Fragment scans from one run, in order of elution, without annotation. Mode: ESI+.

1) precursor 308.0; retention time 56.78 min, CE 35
174.9	9
180.0	4
202.0	30
208.1	7
209.1	9
216.0	1
223.1	3
238.0	2
244.0	90
245.2	12
266.0	56
280.0	100

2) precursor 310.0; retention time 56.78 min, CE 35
175.1	3
177.1	6
180.1	2
202.2	10
204.0	19
208.1	5
209.1	7
210.2	3
211.2	3
218.1	1
225.0	2
240.0	3
244.1	28
245.2	8
246.1	59
247.1	9
268.0	55
282.0	100

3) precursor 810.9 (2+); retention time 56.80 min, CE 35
308.2	5
421.1	2
439.2	1
456.1	1
457.2	1
538.4	3
555.3	2
657.6	3
666.1	15
666.9	2
680.1	59
681.0	6
722.4	8
723.1	7
727.7	6
728.5	1
736.5	100
737.1	46
738.3	1
788.2	18
789.1	3
793.0	7
793.8	4
801.8	6
994.5	4
995.6	2
1065.5	10
1066.4	4
1136.5	2
1164.6	20
1165.6	12
1166.5	4
1221.6	10
1222.6	5
1223.8	2
1358.8	3

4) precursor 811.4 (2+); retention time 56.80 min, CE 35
308.2	3
439.3	2
440.4	1
456.2	3
539.3	2
657.7	1
666.2	15
667.0	5
680.2	48
681.0	14
722.3	4
723.1	11
728.1	7
729.0	3
736.7	100
737.5	32
764.3	1
788.3	18
789.0	11
793.2	7
794.2	6
795.4	1
801.8	3
802.4	4
994.3	3
995.4	3
1065.5	6
1066.5	6
1067.5	2
1136.5	1
1164.5	10
1165.6	17
1166.6	6
1221.6	4
1222.7	7
1223.6	2

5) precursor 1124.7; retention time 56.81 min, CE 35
863.5	2
864.6	3
898.6	2
899.7	1
949.6	1
994.7	6
995.6	7
1037.7	2
1038.7	3
1062.8	2
1065.7	63
1066.6	100
1067.6	2
1095.7	2
1096.7	4
1105.7	15
1106.7	24

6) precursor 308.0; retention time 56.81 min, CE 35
106.0	1
175.0	8
180.1	2
202.0	27
208.0	8
209.1	8
216.0	2
223.1	2
238.1	3
240.1	1
244.1	87
245.1	11
265.9	56
280.0	100

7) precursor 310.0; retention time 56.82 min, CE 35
175.0	2
177.1	6
180.1	2
202.0	11
204.0	20
208.1	5
209.1	5
210.2	3
211.1	2
216.2	1
218.0	1
225.1	3
240.0	4
244.1	27
245.0	6
246.1	63
247.2	9
267.9	59
281.1	3
282.0	100

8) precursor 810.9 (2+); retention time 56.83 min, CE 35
308.2	4
421.2	3
439.3	2
456.3	4
538.3	3
555.3	2
626.3	3
666.1	26
671.6	3
680.1	74
680.9	11
682.7	2
722.4	10
723.1	10
727.9	9
728.6	2
736.4	100
737.1	88
780.5	3
788.3	31
792.9	4
793.7	11
795.5	2
801.7	8
994.4	6
995.4	2
1065.4	11
1066.4	9
1164.5	25
1165.6	15
1166.5	2
1182.7	2
1221.6	12
1222.6	7
1358.7	3
1359.5	2

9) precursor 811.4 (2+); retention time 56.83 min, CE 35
308.2	3
439.3	2
456.3	2
538.3	2
555.4	2
666.2	14
666.9	4
671.9	2
680.2	51
680.9	12
681.7	2
682.6	2
722.8	10
723.6	6
727.6	2
728.3	3
736.8	100
737.6	24
788.3	18
789.0	6
793.3	5
793.9	6
794.6	2
801.8	7
802.6	3
994.5	3
995.5	5
996.5	2
1065.6	5
1066.6	6
1067.6	1
1164.5	12
1165.5	14
1166.5	6
1221.5	4
1222.6	6

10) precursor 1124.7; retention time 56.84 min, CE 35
863.4	2
864.5	2
898.6	2
899.6	2
949.7	1
994.7	7
995.7	7
1037.7	2
1038.7	4
1061.8	1
1062.7	2
1065.6	85
1066.7	100
1067.6	2
1095.6	3
1096.7	4
1105.6	20
1106.7	26

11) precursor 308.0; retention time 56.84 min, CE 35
174.4	1
175.0	6
180.1	3
202.0	27
208.0	8
209.2	9
216.0	2
223.1	1
238.1	3
244.1	86
245.1	10
266.0	51
280.0	100

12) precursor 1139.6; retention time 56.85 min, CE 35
879.2	1
914.7	1
1010.5	4
1053.7	3
1081.6	100
1082.7	2
1111.6	3
1120.9	2
1121.6	40
1122.6	2

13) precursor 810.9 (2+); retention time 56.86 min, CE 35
308.2	2
421.3	2
439.2	1
456.2	3
538.3	2
609.2	1
626.4	1
666.2	14
680.1	49
681.0	3
722.4	9
723.1	7
727.6	5
728.5	3
736.7	100
780.6	1
787.9	8
788.6	10
793.2	7
793.8	3
794.5	1
801.4	1
802.1	3
994.4	5
1065.5	6
1066.6	4
1136.6	1
1164.5	17
1165.6	9
1166.6	2
1221.6	5
1222.6	4

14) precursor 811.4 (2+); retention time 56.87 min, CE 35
308.2	3
421.3	1
439.3	2
456.4	3
538.4	1
666.2	11
667.0	2
671.5	1
679.9	19
680.5	38
681.5	2
688.9	1
714.2	1
722.7	12
723.5	5
728.0	5
736.7	100
737.5	17
780.3	1
788.2	18
789.1	7
793.2	5
793.9	4
801.9	11
994.5	3
995.4	3
1065.5	7
1066.6	3
1067.5	1
1164.5	16
1165.6	14
1166.6	4
1221.6	4
1222.6	6
1223.7	2
1358.7	1

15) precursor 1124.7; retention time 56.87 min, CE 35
863.5	2
864.6	2
899.6	2
949.7	1
994.7	3
995.7	6
1037.6	2
1038.7	4
1062.9	1
1065.7	34
1066.7	100
1067.6	2
1095.9	2
1096.8	3
1105.8	9
1106.7	22

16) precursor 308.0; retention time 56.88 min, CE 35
106.1	1
175.0	10
180.2	3
202.0	31
208.1	7
209.1	9
216.1	2
223.1	3
237.9	3
240.0	1
244.1	89
245.1	12
266.0	49
280.0	100

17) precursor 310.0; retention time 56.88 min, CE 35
175.1	3
177.1	4
180.0	3
182.1	1
202.0	8
203.9	20
208.0	6
209.2	6
210.2	2
211.1	2
218.3	1
225.0	2
240.1	3
244.1	35
245.1	5
246.0	54
247.0	6
267.9	54
282.0	100

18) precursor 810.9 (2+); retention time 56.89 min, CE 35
290.3	1
308.3	3
439.2	2
456.3	3
533.2	1
538.4	2
555.3	1
609.4	1
626.5	2
665.8	10
666.6	7
679.8	33
680.6	17
681.7	2
722.7	14
723.6	2
727.9	4
728.8	2
736.6	100
737.4	19
787.8	11
788.5	9
793.3	9
794.1	3
801.7	4
994.5	3
995.6	2
1065.5	8
1066.5	3
1136.7	1
1164.5	16
1165.6	10
1166.7	2
1221.6	5
1222.5	5
1223.7	1

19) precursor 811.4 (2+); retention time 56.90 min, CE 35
308.3	4
407.4	2
538.3	2
556.2	2
609.4	2
666.2	17
667.0	5
671.1	2
680.0	22
680.6	46
681.5	4
722.5	3
723.1	14
727.6	2
728.4	6
736.8	100
737.5	39
780.2	2
788.5	26
789.6	4
793.3	10
793.9	8
794.6	3
802.1	6
994.5	2
995.5	5
1065.6	7
1066.6	7
1067.5	2
1137.8	2
1164.7	13
1165.6	17
1166.6	4
1221.7	7
1222.6	10
1223.7	4

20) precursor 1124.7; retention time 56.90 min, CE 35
863.6	3
864.6	2
898.6	2
948.7	1
994.6	7
995.6	8
1037.7	3
1038.6	4
1061.7	1
1062.8	2
1065.7	91
1066.6	100
1067.6	2
1095.6	3
1096.8	3
1105.7	22
1106.7	27

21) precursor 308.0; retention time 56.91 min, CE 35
175.0	9
180.1	4
202.0	30
208.0	8
209.1	8
216.1	3
223.0	3
238.0	4
244.1	94
245.1	11
265.9	51
280.0	100

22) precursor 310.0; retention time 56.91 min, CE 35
175.0	3
177.1	6
180.2	2
182.2	2
202.0	10
204.0	16
208.0	4
209.1	6
210.2	3
211.2	4
217.9	2
225.0	2
240.1	2
244.1	30
245.1	8
246.0	57
247.1	7
267.9	54
282.0	100

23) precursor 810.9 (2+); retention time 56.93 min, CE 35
308.2	4
399.2	2
439.4	2
456.4	2
538.3	2
539.5	2
555.3	3
609.4	2
626.3	3
666.1	37
667.0	2
670.8	2
679.8	60
680.5	28
714.5	3
722.4	13
723.2	13
727.6	9
728.3	4
736.4	100
737.1	93
788.1	33
789.0	5
793.4	14
801.7	8
994.5	12
995.5	4
1065.5	13
1066.5	7
1067.6	2
1164.6	26
1165.7	16
1166.8	3
1221.5	8
1222.7	5
1223.5	3

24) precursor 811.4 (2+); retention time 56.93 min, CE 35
308.2	2
407.1	2
456.3	2
666.3	10
667.0	2
671.5	2
680.2	40
681.0	14
682.1	2
722.8	13
723.4	7
727.7	2
728.5	3
736.4	22
737.0	100
737.9	10
779.6	2
780.3	2
788.3	22
788.9	8
789.6	3
793.5	9
794.5	4
801.5	1
802.5	7
994.4	3
995.5	5
1065.5	3
1066.6	5
1067.7	3
1164.6	9
1165.5	19
1166.5	3
1221.5	3
1222.6	9
1223.6	2

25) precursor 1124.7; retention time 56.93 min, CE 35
863.7	2
864.5	2
898.6	1
899.7	1
948.5	1
949.5	1
994.6	5
995.6	6
1037.7	2
1038.6	3
1061.8	1
1062.8	1
1065.7	71
1066.6	100
1067.7	3
1095.7	2
1096.7	3
1105.7	17
1106.7	25

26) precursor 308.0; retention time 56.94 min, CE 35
175.0	9
180.0	3
202.0	31
208.2	7
209.2	10
216.0	3
223.1	2
238.1	3
240.1	1
244.0	89
245.1	14
266.0	52
280.1	100

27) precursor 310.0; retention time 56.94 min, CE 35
175.2	2
177.0	6
180.2	2
202.0	9
204.1	23
208.2	6
209.1	8
210.1	2
211.1	3
216.0	1
218.1	2
225.0	2
240.1	4
244.1	25
245.1	4
246.0	61
247.1	11
267.9	63
280.9	2
282.0	100

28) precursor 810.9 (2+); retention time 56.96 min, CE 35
399.2	3
438.9	2
456.4	4
533.4	4
538.3	5
551.4	2
555.4	3
609.3	2
611.5	2
666.0	9
679.9	44
680.5	47
682.7	2
722.8	33
723.6	4
727.6	11
728.7	4
736.3	94
737.0	100
780.4	3
788.1	25
792.9	15
793.8	3
794.5	2
801.8	14
994.5	7
995.5	4
1065.6	13
1066.5	6
1067.4	3
1164.6	40
1165.7	15
1166.5	3
1221.6	15
1222.7	10
1358.4	2

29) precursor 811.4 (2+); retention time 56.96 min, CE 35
308.3	4
421.4	2
439.2	3
456.3	3
538.5	3
555.4	2
626.2	2
666.1	20
667.0	4
679.9	46
680.6	50
722.7	18
723.5	4
727.5	2
728.2	7
736.3	85
737.0	100
780.3	2
788.2	30
789.0	9
792.9	3
793.8	15
801.4	3
802.1	10
994.5	6
995.5	3
1065.5	12
1066.5	8
1067.5	2
1136.6	2
1164.5	27
1165.6	17
1166.6	5
1221.6	11
1222.6	7
1223.7	3

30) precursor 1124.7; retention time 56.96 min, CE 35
863.5	1
864.5	2
898.7	1
899.6	1
994.6	6
995.6	7
1037.6	2
1038.7	4
1065.6	59
1066.6	100
1067.6	2
1095.7	2
1096.8	4
1105.7	12
1106.7	26

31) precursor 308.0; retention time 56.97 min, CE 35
106.1	1
175.1	7
180.1	5
202.0	27
208.0	6
209.1	8
216.1	2
223.1	2
238.0	3
244.1	86
245.1	14
266.0	47
280.0	100

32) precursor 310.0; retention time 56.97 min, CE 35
174.9	2
177.0	5
202.0	9
204.0	20
208.2	5
209.0	6
210.2	3
211.1	3
216.2	1
218.1	1
225.0	2
240.0	3
244.1	26
245.3	8
246.1	52
247.2	9
268.0	53
281.9	100

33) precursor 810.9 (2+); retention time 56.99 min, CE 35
308.4	3
439.3	4
456.2	2
538.2	3
555.2	4
609.4	2
611.6	2
666.1	27
666.9	3
671.3	3
680.1	88
681.0	7
722.6	21
723.5	4
727.9	8
736.3	100
737.0	85
780.1	3
788.0	17
788.7	18
793.2	11
793.9	7
801.3	2
802.0	4
994.5	7
995.5	3
1065.4	15
1066.5	5
1164.5	29
1165.5	18
1166.6	3
1221.6	12
1222.6	11
1223.6	3
1358.8	2
1359.8	2

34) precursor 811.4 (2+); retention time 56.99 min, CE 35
308.3	2
309.2	2
439.2	1
538.3	2
539.1	2
556.5	2
665.8	7
666.6	17
667.5	2
672.2	4
680.3	54
681.0	24
722.8	13
723.6	4
727.8	7
728.7	5
736.7	100
737.5	43
788.4	23
789.2	10
793.9	11
794.8	3
802.1	10
803.0	3
995.5	5
1065.5	4
1066.5	8
1112.1	1
1137.7	4
1164.7	10
1165.6	28
1166.6	7
1167.5	2
1221.6	7
1222.6	5
1223.5	3

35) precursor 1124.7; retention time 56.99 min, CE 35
863.6	2
864.7	3
898.6	2
899.7	2
949.7	1
994.6	7
995.6	8
1037.6	2
1038.6	3
1061.8	1
1062.7	2
1065.7	78
1066.6	100
1067.6	1
1095.7	3
1096.8	4
1105.8	19
1106.7	24

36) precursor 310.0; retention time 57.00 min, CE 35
174.9	2
177.0	5
180.1	2
202.1	8
204.1	19
208.2	4
209.2	9
210.0	2
211.1	3
216.0	1
218.0	1
225.1	2
240.0	2
244.1	29
245.2	7
246.1	57
247.1	6
268.0	51
282.0	100

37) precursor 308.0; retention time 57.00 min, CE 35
106.1	1
175.0	11
180.1	3
202.0	29
208.1	8
209.0	8
216.1	2
223.0	2
238.0	3
244.1	84
245.2	10
266.0	50
280.0	100

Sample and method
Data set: Comparison of leaf metabolites among spinach varieties 2
Repository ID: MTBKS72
